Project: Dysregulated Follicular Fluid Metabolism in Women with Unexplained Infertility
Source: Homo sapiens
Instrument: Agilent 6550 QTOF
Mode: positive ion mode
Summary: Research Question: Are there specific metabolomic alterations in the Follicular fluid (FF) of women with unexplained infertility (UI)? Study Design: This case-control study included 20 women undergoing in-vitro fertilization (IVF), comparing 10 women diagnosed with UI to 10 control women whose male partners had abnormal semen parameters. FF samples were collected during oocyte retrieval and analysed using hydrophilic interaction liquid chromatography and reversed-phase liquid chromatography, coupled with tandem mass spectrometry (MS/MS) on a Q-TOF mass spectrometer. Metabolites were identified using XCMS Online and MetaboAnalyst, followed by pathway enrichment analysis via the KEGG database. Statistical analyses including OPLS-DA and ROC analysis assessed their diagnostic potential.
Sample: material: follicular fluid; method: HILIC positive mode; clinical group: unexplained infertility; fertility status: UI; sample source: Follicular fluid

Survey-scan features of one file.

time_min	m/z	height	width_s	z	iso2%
12.04	234.906	1.2e3	41	-	-
12.04	533.306	1.1e3	31	-	-
12.13	256.118	3.8e3	50	-	-
12.13	172.095	3.8e3	36	-	-
12.13	155.046	1.9e3	213	-	-
12.13	420.259	1.3e3	45	-	-
12.13	141.063	1.2e3	33	-	-
12.13	370.982	1.2e3	71	-	-
12.18	143.000	6.1e3	226	-	-
12.18	256.887	2.7e3	278	-	-
12.18	240.086	2.1e3	19	-	-
12.18	296.130	1.7e3	41	-	-
12.18	278.871	1.3e3	33	-	-
12.18	613.155	1.0e3	58	-	-
12.25	194.971	3.1e3	300	-	-
12.25	127.072	1.8e3	127	-	-
12.25	348.191	1.8e3	107	-	-
12.25	312.162	1.7e3	83	-	-
12.25	456.134	1.5e3	41	-	-
12.25	512.771	1.1e3	50	-	-
12.31	159.111	5.0e3	111	-	-
12.31	260.072	4.4e3	21	-	-
12.31	301.077	3.8e3	41	-	-
12.31	186.085	3.6e3	29	-	-
12.31	202.081	3.5e3	24	-	-
12.31	114.064	3.3e3	41	-	-
12.31	152.049	1.6e3	63	-	-
12.31	279.095	1.5e3	33	-	-
12.40	224.090	7.3e3	24	-	-
12.40	378.082	5.3e3	24	-	-
12.40	202.106	3.6e3	45	-	-
12.40	196.059	2.1e3	24	-	-
12.40	138.054	2.0e3	239	-	-
12.40	146.059	1.6e3	55	-	-
12.40	497.255	1.3e3	44	-	-
12.40	417.212	1.3e3	166	-	-
12.40	568.342	1.2e3	69	-	-
12.45	294.118	3.6e3	16	-	-
12.45	129.992	3.0e3	231	-	-
12.45	173.068	2.1e3	25	-	-
12.45	496.278	1.6e3	50	-	-
12.45	394.241	1.4e3	75	-	-
12.45	477.280	1.3e3	100	-	-
12.53	172.059	6.1e3	33	-	-
12.53	225.085	6.1e3	17	-	-
12.53	146.080	4.5e3	20	-	-
12.53	190.088	4.4e3	49	-	-
12.53	287.121	4.4e3	20	-	-
12.53	208.059	3.5e3	33	-	-
12.53	160.110	2.8e3	79	-	-
12.53	330.056	2.5e3	30	-	-
12.53	269.113	2.4e3	229	-	-
12.53	304.147	2.0e3	41	-	-
12.53	256.080	1.9e3	17	-	-
12.53	178.024	1.8e3	125	-	-
12.53	524.283	1.3e3	63	-	-
12.53	361.156	1.2e3	30	-	-
12.53	371.214	1.2e3	65	-	-
12.53	509.275	1.2e3	100	-	-
12.53	179.080	1.2e3	30	-	-
12.58	119.088	5.6e3	388	-	-
12.58	240.093	3.1e3	41	-	-
12.58	306.151	2.4e3	25	-	-
12.58	339.195	2.3e3	75	-	-
12.58	110.035	2.3e3	120	-	-
12.58	521.305	1.3e3	67	-	-
12.67	282.116	3.4e3	17	-	-
12.67	288.142	2.1e3	37	-	-
12.67	294.144	1.6e3	29	-	-
12.73	229.116	4.3e3	46	-	-
12.73	100.076	2.8e3	53	-	-
12.73	173.127	2.0e3	330	-	-
12.73	341.185	1.6e3	38	-	-
12.73	264.069	1.4e3	117	-	-
12.73	526.303	1.2e3	33	-	-
12.73	135.079	9.9e2	41	-	-
12.81	200.054	3.6e3	36	-	-
12.81	284.078	3.5e3	41	-	-
12.81	314.082	2.1e3	19	-	-
12.81	171.076	1.9e3	42	-	-
12.81	182.043	1.9e3	36	-	-
12.86	197.051	4.5e3	33	-	-
12.86	256.120	3.6e3	143	-	-
12.86	325.190	2.5e3	105	-	-
12.86	339.188	2.4e3	29	-	-
12.86	328.171	1.6e3	193	-	-
12.86	406.243	1.6e3	125	-	-
12.86	269.154	1.2e3	41	-	-
12.95	344.142	7.4e3	21	-	-
12.95	298.177	7.2e3	116	1	-
12.95	418.118	6.8e3	19	-	-
12.95	388.146	5.3e3	367	1	-
12.95	347.123	4.7e3	133	1	-
12.95	424.126	4.2e3	19	-	-
12.95	326.133	3.9e3	24	-	-
12.95	424.253	3.4e3	121	-	-
12.95	403.197	2.9e3	423	-	-
12.95	377.133	2.3e3	367	-	-
12.95	455.266	2.0e3	119	-	-
12.95	497.306	2.0e3	107	-	-
12.95	384.229	2.0e3	116	-	-
12.95	480.279	1.9e3	139	-	-
12.95	426.269	1.8e3	102	-	-
12.95	497.257	1.8e3	230	-	-
12.95	349.080	1.8e3	116	-	-
12.95	185.137	1.8e3	141	-	-
12.95	332.036	1.8e3	16	-	-
12.95	512.287	1.7e3	102	-	-
12.95	188.034	1.6e3	180	-	-
12.95	107.048	1.6e3	121	-	-
12.95	261.057	1.4e3	127	-	-
12.95	447.187	1.1e3	27	-	-
12.95	473.200	1.1e3	21	-	-
13.00	495.263	7.1e3	32	-	-
13.00	296.125	5.0e3	36	-	-
13.00	277.092	3.7e3	49	-	-
13.00	304.080	3.4e3	475	-	-
13.00	201.042	3.0e3	204	-	-
13.00	396.228	2.7e3	116	-	-
13.00	317.112	2.7e3	105	-	-
13.00	243.097	2.4e3	16	-	-
13.00	418.159	2.0e3	121	-	-
13.00	294.149	1.7e3	221	-	-
13.00	449.248	1.4e3	107	-	-
13.00	101.106	1.4e3	113	-	-
13.00	564.312	1.3e3	91	-	-
13.00	355.015	1.2e3	27	-	-
13.08	376.845	4.1e3	272	-	-
13.08	344.164	3.3e3	396	-	-
13.08	421.241	2.0e3	91	-	-
13.08	265.049	1.6e3	111	-	-
13.08	566.298	1.5e3	92	-	-
13.08	246.132	1.5e3	32	-	-
13.08	196.099	1.2e3	21	-	-
13.08	408.228	1.2e3	41	-	-
13.13	199.068	3.1e3	16	-	-
13.21	432.149	4.0e3	65	-	-
13.21	469.131	3.3e3	56	-	-
13.21	190.104	2.5e3	20	-	-
13.21	273.087	1.6e3	26	-	-
13.21	446.896	1.6e3	60	-	-
13.21	431.152	1.4e3	31	-	-
13.21	381.078	1.3e3	46	-	-
13.21	200.071	1.2e3	29	-	-
13.27	158.116	3.7e3	37	-	-
13.27	173.062	3.0e3	51	-	-
13.27	362.998	2.8e3	34	-	-
13.27	136.011	2.8e3	60	-	-
13.27	332.955	1.9e3	46	-	-
13.27	100.038	1.7e3	25	-	-
13.27	137.007	1.6e3	17	-	-
13.27	179.056	1.4e3	17	-	-
13.36	310.973	4.9e3	42	-	-
13.36	246.078	3.6e3	360	-	-
13.36	598.958	3.0e3	42	-	-
13.36	169.034	3.0e3	34	-	-
13.36	424.914	2.8e3	51	-	-
13.36	417.176	2.6e3	225	-	-
13.36	163.041	2.6e3	84	-	-
13.36	494.965	2.5e3	31	-	-
13.36	132.100	2.2e3	21	-	-
13.36	212.997	2.0e3	17	-	-
13.36	193.052	1.8e3	46	-	-
13.36	237.025	1.8e3	17	-	-
13.36	233.082	1.8e3	63	-	-
13.36	614.923	1.6e3	26	-	-
13.36	396.989	1.5e3	17	-	-
13.36	187.076	1.4e3	21	-	-
13.36	319.164	1.1e3	36	-	-
13.36	323.064	1.1e3	22	-	-
13.41	354.864	3.2e3	267	-	-
13.41	292.947	2.8e3	205	-	-
13.41	270.099	2.6e3	226	-	-
13.41	326.939	2.5e3	48	-	-
13.41	332.882	2.3e3	168	-	-
13.41	281.029	1.9e3	26	-	-
13.41	244.116	1.9e3	34	-	-
13.41	308.130	1.9e3	26	-	-
13.41	430.929	1.7e3	31	-	-
13.41	449.241	1.6e3	21	-	-
13.41	152.045	1.6e3	94	-	-
13.41	145.030	1.4e3	26	-	-
13.41	348.921	1.2e3	21	-	-
13.41	171.048	1.2e3	29	-	-
13.51	121.033	3.8e3	82	-	-
13.51	463.101	2.2e3	34	-	-
13.51	205.085	2.1e3	67	-	-
13.51	135.049	1.8e3	224	-	-
13.51	219.093	1.8e3	52	-	-
13.51	141.035	1.8e3	18	-	-
13.51	360.868	1.2e3	26	-	-
13.51	567.310	1.0e3	29	-	-
13.56	289.119	7.7e3	556	1	-
13.56	391.167	7.2e3	26	-	-
13.56	360.157	4.2e3	487	-	-
13.56	202.081	4.2e3	22	-	-
13.56	188.091	3.3e3	87	-	-
13.56	246.105	2.1e3	21	-	-
13.56	363.173	1.6e3	197	-	-
13.56	675.171	1.6e3	34	-	-
13.56	301.118	1.2e3	39	-	-
13.64	330.145	5.1e3	275	-	-
13.64	418.075	2.6e3	182	-	-
13.64	292.082	1.9e3	173	-	-
13.64	495.146	1.7e3	42	-	-
13.64	201.095	1.7e3	51	-	-
13.64	333.181	1.6e3	172	-	-
13.64	303.135	1.5e3	200	-	-
13.64	344.127	1.5e3	52	-	-
13.64	471.088	1.4e3	38	-	-
13.64	581.294	1.3e3	56	-	-
13.64	361.153	1.3e3	31	-	-
13.64	377.184	1.2e3	185	-	-
13.70	407.020	4.7e3	25	-	-
13.70	526.978	3.2e3	17	-	-
13.70	100.078	2.7e3	48	-	-
13.70	413.037	2.6e3	22	-	-
13.70	511.009	2.6e3	17	-	-
13.70	339.031	2.5e3	284	-	-
13.70	462.190	2.5e3	17	-	-
13.70	532.994	2.3e3	22	-	-
13.70	646.935	2.2e3	17	-	-
13.70	490.229	1.9e3	322	-	-
13.70	401.182	1.8e3	330	-	-
13.70	475.182	1.6e3	259	-	-
13.70	420.194	1.3e3	94	-	-
13.70	679.375	1.2e3	25	-	-
13.70	446.241	1.2e3	43	-	-
13.79	279.098	5.0e3	26	-	-
13.79	334.108	5.0e3	376	-	-
13.79	426.219	4.9e3	316	-	-
13.79	285.129	4.2e3	367	-	-
13.79	483.260	1.9e3	291	-	-
13.79	150.057	1.8e3	17	-	-
13.79	378.166	1.4e3	76	-	-
13.79	637.360	1.2e3	35	-	-
13.84	247.125	6.0e3	21	-	-
13.84	294.116	2.8e3	30	-	-
13.84	144.100	2.5e3	61	-	-
13.84	142.086	1.8e3	38	-	-
13.84	242.100	1.8e3	35	-	-
13.84	178.024	1.7e3	31	-	-
13.84	613.154	1.5e3	77	-	-
13.84	380.253	1.4e3	189	-	-
13.84	175.039	1.2e3	69	-	-
13.93	339.188	3.1e3	163	-	-
13.93	308.088	2.7e3	52	-	-
13.93	148.111	1.8e3	223	-	-
13.93	171.081	1.8e3	23	-	-
13.93	293.114	1.7e3	201	-	-
13.93	291.087	1.6e3	47	-	-
13.93	312.196	1.6e3	180	-	-
13.93	141.101	1.4e3	172	-	-
13.98	166.085	2.4e3	181	-	-
13.98	367.138	2.2e3	372	-	-
13.98	257.112	1.9e3	38	-	-
13.98	370.981	1.5e3	94	-	-
14.08	277.091	3.8e3	234	-	-
14.08	369.135	2.0e3	18	-	-
14.08	185.137	1.7e3	176	-	-
14.08	200.092	1.7e3	94	-	-
14.08	253.162	1.5e3	353	-	-
14.08	127.022	1.3e3	29	-	-
14.08	150.028	1.3e3	48	-	-
14.08	349.000	1.2e3	26	-	-
14.08	736.717	1.1e3	35	-	-
14.08	287.131	1.0e3	26	-	-
14.14	346.175	2.8e3	478	-	-
14.14	268.157	1.6e3	118	-	-
14.14	360.868	1.5e3	43	-	-
14.14	250.986	1.5e3	63	-	-
14.14	310.181	1.5e3	80	-	-
14.14	216.132	1.4e3	26	-	-
14.22	271.102	1.1e3	74	-	-
14.28	144.064	6.7e3	25	-	-
14.28	126.054	4.3e3	113	-	-
14.28	407.227	3.8e3	375	-	-
14.28	110.059	3.0e3	85	-	-
14.28	136.039	1.8e3	138	-	-
14.28	229.097	1.2e3	43	-	-
14.28	160.131	1.1e3	46	-	-
14.36	143.116	3.2e3	392	-	-
14.36	325.188	3.0e3	76	-	-
14.36	233.111	2.6e3	22	-	-
14.36	348.192	1.7e3	238	-	-
14.36	349.081	1.7e3	142	-	-
14.36	518.785	1.6e3	60	-	-
14.36	157.138	1.5e3	194	-	-
14.36	404.843	1.4e3	38	-	-
14.36	104.069	1.2e3	34	-	-
14.42	274.090	7.9e3	25	-	-
14.42	226.108	3.6e3	387	-	-
14.42	422.210	3.0e3	401	-	-
14.42	332.093	2.5e3	38	-	-
14.42	226.070	2.4e3	17	-	-
14.42	246.094	2.4e3	22	-	-
14.42	258.107	2.3e3	68	-	-
14.42	201.099	1.8e3	43	-	-
14.42	109.075	1.6e3	81	-	-
14.42	419.082	1.3e3	202	-	-
14.50	363.203	4.1e3	358	-	-
14.50	408.196	2.0e3	362	-	-
14.50	335.106	2.0e3	213	-	-
14.50	334.139	1.9e3	400	-	-
14.50	333.177	1.7e3	59	-	-
14.50	435.019	1.6e3	60	-	-
14.50	173.089	1.5e3	30	-	-
14.50	101.106	1.3e3	40	-	-
14.56	247.108	5.5e3	388	-	-
14.56	369.183	4.5e3	392	-	-
14.56	492.245	4.1e3	389	-	-
14.56	259.090	2.8e3	17	-	-
14.56	101.070	1.6e3	29	-	-
14.56	269.153	1.5e3	57	-	-
14.56	169.095	1.4e3	34	-	-
14.56	224.090	1.2e3	20	-	-
14.64	355.169	7.6e3	367	-	-
14.64	175.070	5.8e3	25	-	-
14.64	496.243	5.5e3	247	-	-
14.64	320.080	3.8e3	24	-	-
14.64	305.144	3.4e3	25	-	-
14.64	478.230	3.3e3	376	-	-
14.64	377.220	3.3e3	354	-	-
14.64	325.189	2.9e3	165	-	-
14.64	202.069	2.5e3	29	-	-
14.64	367.200	2.4e3	376	-	-
14.64	325.141	2.2e3	180	-	-
14.64	522.259	2.1e3	187	-	-
14.64	342.062	2.1e3	17	-	-
14.64	466.231	1.9e3	122	-	-
14.64	492.279	1.6e3	131	-	-
14.64	402.128	1.6e3	96	-	-
14.64	473.200	1.6e3	102	-	-
14.64	413.243	1.4e3	38	-	-
14.64	120.048	1.3e3	67	-	-
14.70	393.213	6.3e3	367	-	-
14.70	351.202	4.4e3	205	-	-
14.70	462.234	4.3e3	389	-	-
14.70	436.253	3.6e3	223	-	-
14.70	382.200	3.5e3	290	-	-
14.70	434.239	3.1e3	355	-	-
14.70	580.342	3.1e3	174	1	-
14.70	459.183	3.0e3	226	-	-
14.70	299.148	2.8e3	400	-	-
14.70	519.292	2.7e3	359	-	-
14.70	568.339	2.6e3	49	-	-
14.70	497.306	2.6e3	102	-	-
14.70	395.195	2.5e3	376	-	-
14.70	341.217	2.5e3	84	-	-
14.70	521.272	2.5e3	333	-	-
14.70	410.238	2.4e3	197	-	-
14.70	291.084	2.3e3	194	-	-
14.70	578.327	2.3e3	102	-	-
14.70	314.081	2.2e3	19	-	-
14.70	679.376	2.0e3	64	-	-
14.70	406.243	2.0e3	119	-	-
14.70	307.129	2.0e3	333	-	-
14.70	567.277	1.9e3	175	-	-
14.70	563.282	1.9e3	305	-	-
14.70	551.315	1.8e3	301	-	-
14.70	447.224	1.8e3	322	-	-
14.70	567.317	1.7e3	90	-	-
14.70	481.276	1.7e3	235	-	-
14.70	606.324	1.7e3	221	-	-
14.70	667.375	1.7e3	49	-	-
14.70	474.233	1.6e3	379	-	-
14.70	240.089	1.5e3	128	-	-
14.70	477.281	1.5e3	176	-	-
14.70	609.367	1.5e3	28	-	-
14.70	521.306	1.5e3	157	-	-
14.70	394.240	1.5e3	17	-	-
14.70	319.164	1.4e3	131	-	-
14.70	329.171	1.4e3	111	-	-
14.70	306.146	1.3e3	33	-	-
14.78	439.218	8.1e3	380	-	-
14.78	480.245	7.8e3	238	1	-
14.78	466.265	7.8e3	350	1	-
14.78	454.265	7.7e3	208	1	-
14.78	411.223	7.7e3	367	1	-
14.78	523.287	7.5e3	188	1	-
14.78	451.221	6.8e3	254	-	-
14.78	539.283	6.5e3	229	1	-
14.78	537.302	6.3e3	195	1	-
14.78	525.301	5.5e3	208	1	-
14.78	422.239	5.4e3	205	-	-
14.78	495.289	5.1e3	99	1	-
14.78	381.213	4.7e3	208	-	-
14.78	582.324	4.7e3	58	1	-
14.78	305.963	4.6e3	29	-	-
14.78	424.253	4.6e3	196	-	-
14.78	610.314	4.6e3	41	1	-
14.78	464.250	4.5e3	364	-	-
14.78	419.192	4.5e3	396	-	-
14.78	483.290	4.3e3	64	-	-
14.78	509.305	4.2e3	185	-	-
14.78	412.254	4.1e3	49	-	-
14.78	553.297	3.9e3	242	1	-
14.78	551.281	3.8e3	255	1	-
14.78	594.324	3.7e3	119	1	-
14.78	566.325	3.6e3	76	-	-
